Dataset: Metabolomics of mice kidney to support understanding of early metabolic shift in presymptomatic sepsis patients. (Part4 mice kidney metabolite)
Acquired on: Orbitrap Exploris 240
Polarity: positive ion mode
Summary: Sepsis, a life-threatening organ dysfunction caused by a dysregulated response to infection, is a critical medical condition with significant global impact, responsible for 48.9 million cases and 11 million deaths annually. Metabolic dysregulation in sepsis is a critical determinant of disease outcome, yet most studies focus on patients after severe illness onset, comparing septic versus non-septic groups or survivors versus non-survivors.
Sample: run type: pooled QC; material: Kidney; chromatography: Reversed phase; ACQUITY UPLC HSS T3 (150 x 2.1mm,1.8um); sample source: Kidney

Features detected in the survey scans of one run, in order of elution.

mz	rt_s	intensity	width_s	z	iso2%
430.302	363	4.2e5	4	-	-
501.340	363	4.1e5	3	-	-
306.179	363	3.9e5	4	2	-
428.274	363	3.8e5	3	2	-
415.254	363	3.6e5	3	-	-
553.299	363	3.2e5	3	-	-
375.187	363	2.6e5	4	-	-
398.738	363	2.5e5	3	-	-
260.161	364	1.2e6	3	-	-
822.736	364	9.1e5	3	3	-
275.100	364	6.8e5	3	-	-
597.763	364	6.0e5	3	-	-
442.757	364	5.9e5	3	-	-
453.258	364	5.9e5	3	2	-
617.554	364	5.6e5	3	-	-
643.341	364	5.3e5	3	-	-
456.767	364	5.0e5	4	2	-
536.828	364	4.9e5	3	-	-
317.147	364	4.7e5	3	-	-
242.150	364	4.6e5	3	-	-
428.525	364	3.9e5	3	-	-
503.288	364	3.7e5	3	2	-
617.304	364	3.3e5	2	2	-
613.054	364	3.1e5	3	-	-
527.816	364	2.6e5	3	-	-
587.314	364	2.6e5	3	-	-
479.296	364	2.5e5	4	2	-
771.403	364	2.5e5	3	-	-
404.921	365	1.8e6	3	3	-
244.154	365	7.7e5	3	-	-
491.259	365	6.2e5	3	1	-
515.282	365	5.5e5	3	-	-
116.071	365	4.7e5	19	-	-
679.357	365	4.1e5	2	1	-
700.066	365	3.7e5	3	3	-
537.265	365	3.5e5	3	-	-
356.211	365	3.4e5	3	1	-
592.817	365	3.2e5	3	-	-
135.102	365	3.2e5	7	-	-
471.256	365	3.1e5	3	-	-
803.728	365	2.9e5	3	3	-
300.199	365	1.9e6	3	2	-
656.392	365	1.5e6	3	2	-
574.831	365	1.3e6	3	2	-
386.720	365	1.3e6	3	2	-
302.111	365	1.1e6	3	-	-
511.250	365	1.0e6	3	2	-
352.187	365	8.2e5	3	-	-
605.693	365	8.0e5	3	3	-
447.738	365	6.3e5	2	2	-
263.103	365	6.1e5	3	-	-
361.209	365	4.9e5	4	-	-
407.266	365	4.8e5	4	-	-
430.266	365	4.2e5	3	-	-
336.159	365	3.8e5	4	-	-
563.666	365	3.4e5	3	3	-
575.292	365	3.3e5	4	-	-
772.432	365	3.1e5	3	-	-
625.844	365	3.0e5	3	2	-
598.799	365	2.9e5	3	-	-
382.198	365	2.5e5	3	-	-
599.391	366	1.7e6	4	1	9
584.304	366	1.0e6	3	-	-
571.286	366	8.2e5	3	2	-
609.848	366	8.1e5	3	2	-
614.342	366	6.0e5	3	3	-
349.697	366	4.8e5	3	2	-
449.261	366	4.0e5	7	-	-
529.346	366	3.6e5	3	-	-
646.339	366	2.9e5	3	3	-
377.186	366	2.6e5	3	-	-
253.152	367	2.1e6	6	1	-
359.266	367	1.8e6	3	1	-
630.863	367	1.6e6	3	2	-
461.334	367	1.3e6	2	1	-
213.160	367	1.2e6	3	-	-
354.200	367	1.2e6	3	-	-
420.911	367	1.1e6	3	3	-
586.339	367	7.5e5	3	2	-
277.118	367	5.1e5	3	-	-
316.127	367	4.5e5	3	-	-
314.208	367	4.4e5	3	-	-
185.165	367	3.8e5	5	-	-
613.330	367	3.0e5	4	-	-
388.255	367	2.7e5	3	-	-
223.117	367	2.7e5	3	-	-
676.358	367	2.1e6	3	2	-
502.290	367	1.7e6	3	2	-
601.331	367	1.0e6	3	2	-
574.329	367	7.0e5	3	-	-
322.176	367	5.4e5	3	-	-
261.144	367	4.9e5	3	-	-
433.302	367	2.9e5	4	-	-
700.691	367	2.6e5	3	-	-
687.349	367	2.6e5	3	-	-
290.171	368	1.8e6	3	1	-
348.177	368	1.3e6	3	-	-
83.049	368	1.2e6	3	-	-
223.108	368	1.2e6	3	-	-
225.121	368	7.0e5	5	-	-
670.019	368	6.6e5	4	3	-
158.081	368	6.4e5	3	-	-
393.222	368	6.2e5	3	-	-
408.235	368	5.7e5	3	2	-
164.074	368	5.2e5	3	-	-
507.309	368	5.0e5	3	2	-
458.309	368	4.7e5	5	1	-
570.640	368	4.7e5	3	-	-
576.336	368	3.4e5	3	-	-
285.124	368	3.3e5	3	-	-
727.375	368	2.9e5	3	1	-
656.343	368	2.8e5	3	-	-
640.839	368	1.5e6	3	2	-
276.134	368	1.4e6	3	-	-
556.831	368	1.2e6	3	2	-
314.181	368	1.1e6	3	-	-
401.251	368	1.0e6	3	-	-
190.107	368	9.9e5	3	-	-
297.154	368	9.6e5	3	-	-
283.176	368	8.6e5	3	-	-
414.236	368	8.5e5	3	3	-
484.733	368	8.0e5	3	-	-
132.102	368	7.0e5	3	-	-
172.097	368	6.1e5	3	-	-
212.089	368	6.0e5	5	-	-
557.294	368	5.4e5	3	-	-
520.314	368	4.0e5	3	-	-
616.367	368	3.8e5	3	-	-
245.092	368	3.6e5	3	-	-
247.129	368	3.6e5	3	-	-
507.244	368	2.9e5	5	-	-
689.687	368	2.7e5	3	-	-
113.096	368	2.5e5	5	-	-
622.330	368	2.4e5	3	-	-
585.292	369	1.5e6	3	3	-
262.119	369	1.3e6	3	-	-
677.390	369	1.2e6	3	3	-
146.060	369	1.2e6	3	-	-
387.296	369	1.1e6	3	-	-
628.360	369	1.1e6	3	2	-
374.169	369	1.0e6	3	-	-
227.079	369	1.0e6	3	-	-
602.334	369	8.9e5	3	2	-
510.261	369	8.6e5	3	-	-
417.235	369	8.4e5	3	-	-
405.217	369	8.0e5	3	-	-
684.784	369	7.0e5	3	3	-
400.201	369	6.7e5	3	-	-
336.232	369	6.5e5	3	-	-
508.544	369	6.3e5	2	-	-
331.198	369	5.6e5	4	-	-
283.129	369	5.5e5	3	-	-
508.274	369	5.4e5	3	-	-
433.243	369	4.6e5	3	-	-
443.753	369	4.3e5	2	-	-
877.435	369	4.2e5	3	-	-
563.796	369	3.9e5	3	2	-
305.022	369	3.7e5	3	-	-
508.295	369	3.5e5	4	2	-
776.870	369	3.5e5	3	-	-
514.090	369	3.2e5	3	-	-
698.731	369	3.2e5	3	3	-
501.340	369	3.0e5	4	-	-
288.192	369	2.6e5	3	-	-
487.240	369	2.5e5	3	-	-
644.337	370	1.5e6	3	1	-
368.229	370	1.4e6	3	-	-
527.780	370	8.7e5	3	2	-
130.086	370	6.4e5	3	-	-
257.173	370	6.1e5	3	-	-
487.324	370	5.8e5	3	-	-
72.081	370	5.6e5	3	-	-
713.842	370	5.3e5	3	-	-
535.796	370	5.2e5	3	2	-
483.315	370	4.6e5	5	-	-
328.732	370	4.2e5	3	-	-
671.350	370	4.0e5	3	-	-
241.658	370	3.9e5	3	-	-
585.589	370	3.1e5	3	-	-
199.058	370	3.0e5	5	-	-
251.137	370	2.7e5	11	-	-
269.147	370	9.1e5	3	-	-
312.153	370	8.5e5	3	-	-
554.797	370	8.2e5	3	2	-
574.951	370	5.9e5	2	-	-
827.408	370	4.8e5	3	3	-
613.885	370	4.7e5	3	-	-
134.081	370	4.5e5	4	-	-
201.123	370	4.0e5	3	-	-
336.179	370	3.9e5	3	-	-
415.747	370	2.9e5	3	2	-
563.958	370	2.7e5	3	3	-
497.233	371	1.1e6	3	-	-
475.250	371	1.1e6	3	-	-
117.055	371	1.0e6	4	-	-
192.069	371	5.7e5	3	-	-
434.257	371	5.3e5	3	2	-
144.066	371	4.9e5	3	-	-
329.224	371	3.6e5	3	-	-
209.138	371	3.3e5	3	-	-
818.831	371	2.9e5	3	-	-
166.086	372	2.2e6	3	-	-
289.116	372	1.8e6	3	-	-
259.105	372	1.3e6	3	-	-
382.227	372	1.2e6	4	2	-
439.267	372	1.0e6	3	-	-
410.719	372	8.1e5	3	-	-
393.727	372	5.4e5	3	-	-
326.169	372	5.2e5	4	-	-
294.145	372	4.8e5	3	-	-
820.771	372	4.1e5	3	-	-
120.081	372	3.8e5	2	-	-
444.318	372	3.7e5	3	-	-
432.246	372	3.5e5	3	-	-
214.107	372	3.0e5	3	-	-
249.123	372	2.9e5	3	-	-
615.831	372	2.8e5	3	-	-
594.846	372	1.4e6	3	2	-
243.134	372	1.2e6	3	-	-
692.918	372	1.1e6	3	2	-
265.122	372	1.0e6	3	-	-
261.144	372	8.0e5	3	-	-
379.877	372	8.0e5	3	3	-
402.235	372	5.5e5	3	-	-
735.402	372	5.3e5	3	2	-
373.245	372	5.1e5	5	-	-
391.237	372	4.2e5	2	-	-
424.217	372	3.9e5	3	-	-
171.114	372	3.4e5	4	-	-
401.203	372	3.3e5	3	-	-
704.823	372	3.0e5	3	-	-
490.603	372	2.6e5	3	3	-
599.391	373	2.2e6	3	1	-
584.377	373	1.6e6	3	1	-
593.345	373	1.6e6	3	3	-
233.150	373	1.5e6	3	-	-
292.692	373	1.2e6	3	-	-
300.700	373	1.2e6	3	2	-
339.164	373	8.1e5	3	-	-
472.325	373	7.7e5	3	-	-
472.240	373	6.8e5	3	1	-
772.865	373	6.3e5	3	2	-
317.182	373	6.2e5	3	-	-
515.580	373	5.7e5	3	3	-
371.229	373	5.2e5	4	-	-
580.333	373	4.2e5	5	-	-
328.708	373	4.1e5	3	-	-
559.320	373	4.1e5	3	-	-
583.641	373	4.1e5	3	3	-
621.767	373	4.1e5	3	2	-
394.197	373	3.6e5	3	-	-
445.262	373	2.8e5	3	-	-
160.097	373	2.6e5	3	-	-
308.197	374	9.7e5	3	-	-
549.986	374	9.6e5	3	3	-
389.240	374	9.1e5	3	-	-
658.313	374	8.6e5	3	2	-
635.368	374	7.7e5	3	2	-
439.210	374	6.9e5	3	3	-
411.222	374	6.8e5	5	1	-
485.269	374	6.2e5	3	2	-
486.050	374	6.1e5	3	-	-
456.268	374	4.4e5	3	2	-
632.859	374	4.3e5	3	-	-
843.141	374	4.0e5	3	3	-
331.198	374	3.9e5	3	-	-
576.317	374	3.7e5	4	-	-
486.302	374	3.6e5	3	-	-
520.785	374	3.5e5	3	-	-
531.772	374	3.3e5	3	2	-
633.110	374	3.3e5	3	-	-
463.764	374	3.2e5	3	-	-
366.224	374	3.1e5	3	-	-
338.171	374	2.8e5	4	-	-
324.156	374	1.3e6	3	-	-
147.076	374	1.1e6	3	-	-
500.356	374	9.1e5	3	-	-
290.171	374	7.9e5	3	-	-
288.155	374	7.6e5	3	-	-
312.153	374	7.5e5	3	-	-
415.261	374	7.4e5	3	2	-
346.138	374	7.2e5	3	-	-
360.202	374	7.1e5	3	-	-
310.137	374	6.6e5	3	-	-
607.865	374	4.8e5	3	-	-
673.425	374	4.6e5	3	-	-
332.182	374	4.4e5	5	-	-
655.735	374	3.6e5	3	-	-
365.182	374	2.9e5	3	-	-
610.829	374	2.6e5	3	-	-
314.208	375	1.4e6	3	-	-
372.187	375	5.6e5	3	-	-
576.829	375	5.3e5	3	-	-
602.315	375	5.0e5	3	-	-
580.807	375	4.8e5	3	2	-
343.198	375	3.8e5	3	-	-
410.201	375	3.6e5	3	-	-
688.069	375	3.2e5	3	3	-
700.405	375	2.9e5	3	-	-
317.111	375	2.9e5	3	-	-
614.797	375	2.9e5	3	-	-
285.124	375	2.8e5	3	-	-
754.427	375	2.7e5	3	-	-
529.652	375	2.6e5	3	3	-
185.128	376	1.8e6	3	-	-
239.137	376	1.4e6	3	-	-
604.831	376	1.1e6	3	2	-
523.293	376	7.8e5	3	2	-
413.201	376	7.7e5	3	-	-
540.315	376	6.3e5	3	-	-
515.794	376	6.1e5	3	-	-
391.219	376	5.8e5	3	-	-
530.294	376	5.1e5	3	-	-
363.243	376	5.0e5	3	2	-
681.353	376	4.3e5	3	2	-
607.274	376	3.9e5	3	-	-
579.324	376	3.8e5	3	-	-
282.143	376	3.7e5	6	-	-
157.133	376	3.5e5	3	-	-
484.759	376	3.4e5	3	-	-
592.348	376	3.2e5	2	-	-
454.570	376	2.4e5	3	-	-
761.905	376	9.8e5	3	2	-
520.252	376	4.9e5	3	-	-
318.184	376	4.2e5	3	-	-
209.138	376	4.1e5	3	-	-
485.641	376	3.0e5	3	-	-
281.113	377	2.0e6	3	-	-
634.342	377	1.1e6	3	2	-
553.278	377	9.0e5	4	3	-
359.229	377	8.7e5	3	-	-
320.164	377	7.3e5	3	-	-
581.989	377	6.6e5	2	3	-
423.231	377	6.1e5	3	3	-
502.324	377	4.5e5	3	-	-
297.143	377	4.3e5	3	-	-
451.267	377	4.1e5	4	-	-
356.224	377	3.5e5	3	-	-
264.143	377	2.9e5	4	-	-
381.211	377	2.8e5	3	-	-
632.308	377	2.8e5	3	-	-
805.908	377	2.5e5	3	-	-
625.003	378	1.8e6	3	3	-
606.323	378	1.6e6	3	2	-
483.620	378	1.4e6	3	3	-
577.291	378	1.2e6	3	2	-
527.355	378	1.2e6	4	1	-
293.150	378	1.0e6	3	-	-
532.292	378	7.2e5	3	3	-
403.219	378	7.2e5	3	1	-
304.187	378	7.2e5	3	-	-
316.187	378	7.1e5	3	-	-
122.096	378	6.8e5	3	-	-
708.052	378	5.7e5	2	-	-
724.926	378	5.3e5	3	2	-
683.366	378	4.4e5	3	-	-
829.412	378	4.3e5	3	2	-
370.743	378	4.0e5	3	-	-
571.306	378	3.9e5	3	-	-
354.164	378	2.6e5	2	-	-
481.941	378	1.7e6	3	3	-
358.207	378	1.5e6	3	-	-
648.682	378	1.3e6	3	3	-
722.407	378	1.3e6	3	2	-
780.942	378	1.0e6	3	2	-
539.302	378	9.4e5	3	3	-
160.097	378	8.2e5	3	-	-
430.266	378	7.8e5	3	-	-
492.318	378	7.7e5	3	-	-
76.039	378	7.7e5	3	-	-
495.756	378	6.7e5	3	-	-
386.756	378	5.6e5	3	-	-
509.299	378	4.5e5	2	-	-
688.364	378	4.2e5	3	-	-
227.175	378	3.7e5	5	-	-
482.774	378	2.9e5	3	-	-
169.086	378	2.7e5	5	-	-
558.094	378	2.7e5	3	-	-
72.081	379	2.0e6	3	-	-
441.788	379	1.6e6	3	2	-
300.192	379	1.3e6	5	1	-
743.456	379	1.2e6	3	3	-
213.160	379	1.1e6	3	-	-
467.562	379	9.8e5	3	3	-
554.313	379	9.1e5	3	3	-
324.190	379	8.4e5	3	-	-
132.102	379	7.4e5	3	-	-
490.910	379	6.9e5	3	3	-
409.208	379	5.8e5	3	-	-
289.116	379	5.0e5	3	-	-
269.126	379	4.9e5	3	-	-
700.839	379	4.4e5	3	2	-
735.862	379	4.2e5	3	-	-
547.300	379	3.9e5	3	-	-
505.620	379	3.8e5	3	-	-
294.861	379	2.9e5	3	3	-
758.422	379	2.8e5	3	-	-
558.344	379	2.5e5	3	-	-
624.343	379	2.5e5	3	3	-
500.356	380	1.6e6	3	1	-
